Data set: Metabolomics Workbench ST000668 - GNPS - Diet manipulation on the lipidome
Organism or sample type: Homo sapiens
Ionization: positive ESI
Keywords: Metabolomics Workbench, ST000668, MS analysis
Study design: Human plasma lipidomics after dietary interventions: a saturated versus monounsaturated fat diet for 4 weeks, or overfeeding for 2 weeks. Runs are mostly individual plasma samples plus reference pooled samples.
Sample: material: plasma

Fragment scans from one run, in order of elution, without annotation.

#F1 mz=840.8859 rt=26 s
mz[840.886] = 100 / mz[562.927] = 49 / mz[480.924] = 47 / mz[316.919] = 45 / mz[300.944] = 45 / mz[660.903] = 37 / mz[742.906] = 31 / mz[578.900] = 30 / mz[464.949] = 30 / mz[808.931] = 27 / mz[816.841] = 22 / mz[496.897] = 20 / mz[644.931] = 19 / mz[398.922] = 19 / mz[546.955] = 17 / mz[292.874] = 17 / mz[218.941] = 16 / mz[676.876] = 15 / mz[554.858] = 12 / mz[687.259] = 12 / mz[234.915] = 12 / mz[382.949] = 11 / mz[538.882] = 10 / mz[332.892] = 10 / mz[800.862] = 9 / mz[284.971] = 9 / mz[636.858] = 8 / mz[758.884] = 8 / mz[456.882] = 8 / mz[472.851] = 7 / mz[448.978] = 7 / mz[710.971] = 7 / mz[750.812] = 6 / mz[628.960] = 6 / mz[718.865] = 6 / mz[414.894] = 6

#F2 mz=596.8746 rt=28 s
mz[316.919] = 100 / mz[218.943] = 67 / mz[300.944] = 60 / mz[496.899] = 50 / mz[480.928] = 39 / mz[578.898] = 36 / mz[234.913] = 33 / mz[398.920] = 30 / mz[562.922] = 30 / mz[464.953] = 23 / mz[594.872] = 22 / mz[136.940] = 21 / mz[414.900] = 19 / mz[332.892] = 15 / mz[284.970] = 14 / mz[563.244] = 11 / mz[498.897] = 11 / mz[382.950] = 11 / mz[546.945] = 10 / mz[596.869] = 10 / mz[512.884] = 9 / mz[318.915] = 8 / mz[400.905] = 8 / mz[138.937] = 8 / mz[416.888] = 6 / mz[176.874] = 6 / mz[269.005] = 5 / mz[202.968] = 5 / mz[448.966] = 4 / mz[595.333] = 4 / mz[160.900] = 4 / mz[236.911] = 4 / mz[579.308] = 4 / mz[578.942] = 4 / mz[536.833] = 3 / mz[218.251] = 3

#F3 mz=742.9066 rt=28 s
mz[316.919] = 100 / mz[562.924] = 80 / mz[300.943] = 61 / mz[496.898] = 54 / mz[480.924] = 54 / mz[218.942] = 51 / mz[414.895] = 42 / mz[425.130] = 41 / mz[398.923] = 36 / mz[234.917] = 34 / mz[332.894] = 33 / mz[578.899] = 30 / mz[660.902] = 29 / mz[318.916] = 25 / mz[464.953] = 24 / mz[594.883] = 23 / mz[546.948] = 23 / mz[579.351] = 16 / mz[742.897] = 14 / mz[512.872] = 13 / mz[136.939] = 11 / mz[416.898] = 11 / mz[563.361] = 11 / mz[382.939] = 10 / mz[176.873] = 10 / mz[661.190] = 10 / mz[430.864] = 9 / mz[236.915] = 9 / mz[596.871] = 8 / mz[426.138] = 8 / mz[612.759] = 7 / mz[563.325] = 7 / mz[498.902] = 7 / mz[497.164] = 7 / mz[284.967] = 6 / mz[427.148] = 6

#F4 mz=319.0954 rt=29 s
mz[136.939] = 100 / mz[218.943] = 44 / mz[138.938] = 29 / mz[319.092] = 21 / mz[245.113] = 18 / mz[234.914] = 13 / mz[220.941] = 10 / mz[316.922] = 8 / mz[176.878] = 8 / mz[317.110] = 7 / mz[317.050] = 5 / mz[317.200] = 5 / mz[317.133] = 5 / mz[274.912] = 4 / mz[135.078] = 4 / mz[94.930] = 3 / mz[245.132] = 3 / mz[317.150] = 2

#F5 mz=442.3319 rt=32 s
mz[415.211] = 100 / mz[432.237] = 28 / mz[135.080] = 11 / mz[387.179] = 10 / mz[281.137] = 9 / mz[119.085] = 9 / mz[442.336] = 6 / mz[425.309] = 5 / mz[409.159] = 4 / mz[397.199] = 3

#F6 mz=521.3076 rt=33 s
mz[521.307] = 100 / mz[500.378] = 24 / mz[483.351] = 17 / mz[415.210] = 14 / mz[432.238] = 5 / mz[175.132] = 3 / mz[425.311] = 2 / mz[233.174] = 2 / mz[387.180] = 2 / mz[439.199] = 2 / mz[442.335] = 2 / mz[447.350] = 1 / mz[291.216] = 1 / mz[519.633] = 1 / mz[465.358] = 1 / mz[409.162] = 1 / mz[500.258] = 1 / mz[281.142] = 1 / mz[429.332] = 1 / mz[407.303] = 1 / mz[453.169] = 1 / mz[309.228] = 1

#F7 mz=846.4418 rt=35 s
mz[415.209] = 100 / mz[432.236] = 59 / mz[846.439] = 39 / mz[119.086] = 12 / mz[281.138] = 10 / mz[135.080] = 4 / mz[437.191] = 3 / mz[397.199] = 2 / mz[295.117] = 2

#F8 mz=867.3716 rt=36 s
mz[453.165] = 100 / mz[867.365] = 38 / mz[454.554] = 26 / mz[454.720] = 18 / mz[454.058] = 18 / mz[454.879] = 14 / mz[454.408] = 10 / mz[454.377] = 10 / mz[455.056] = 9 / mz[454.243] = 8 / mz[451.721] = 5

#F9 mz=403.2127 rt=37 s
mz[201.054] = 100 / mz[286.144] = 100 / mz[135.044] = 24 / mz[143.049] = 20 / mz[171.042] = 18 / mz[403.211] = 14 / mz[173.058] = 8 / mz[159.043] = 6 / mz[115.053] = 5 / mz[151.097] = 5

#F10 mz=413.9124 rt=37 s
mz[286.141] = 100 / mz[201.054] = 97 / mz[403.205] = 36 / mz[143.049] = 22 / mz[171.043] = 13 / mz[135.044] = 12 / mz[173.059] = 9 / mz[403.269] = 7 / mz[159.040] = 5 / mz[403.242] = 3 / mz[231.100] = 3 / mz[119.087] = 2

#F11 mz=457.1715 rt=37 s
mz[286.143] = 100 / mz[418.218] = 82 / mz[201.054] = 50 / mz[457.169] = 28 / mz[135.079] = 24 / mz[136.084] = 21 / mz[403.206] = 17 / mz[435.246] = 16 / mz[435.169] = 12 / mz[120.088] = 10 / mz[417.213] = 8 / mz[171.044] = 7 / mz[119.084] = 7 / mz[284.149] = 7 / mz[137.087] = 5 / mz[149.068] = 4 / mz[433.844] = 4 / mz[173.058] = 4 / mz[121.091] = 4 / mz[283.153] = 4 / mz[403.277] = 4 / mz[413.193] = 4 / mz[159.039] = 3 / mz[229.003] = 3 / mz[143.047] = 3 / mz[283.141] = 3 / mz[403.228] = 2 / mz[387.182] = 2 / mz[199.116] = 2 / mz[183.043] = 2 / mz[133.062] = 2 / mz[285.228] = 2 / mz[282.140] = 2

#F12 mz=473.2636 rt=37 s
mz[460.268] = 100 / mz[473.263] = 71 / mz[415.210] = 69 / mz[59.063] = 46 / mz[119.086] = 11 / mz[135.080] = 8 / mz[281.138] = 8 / mz[418.215] = 2
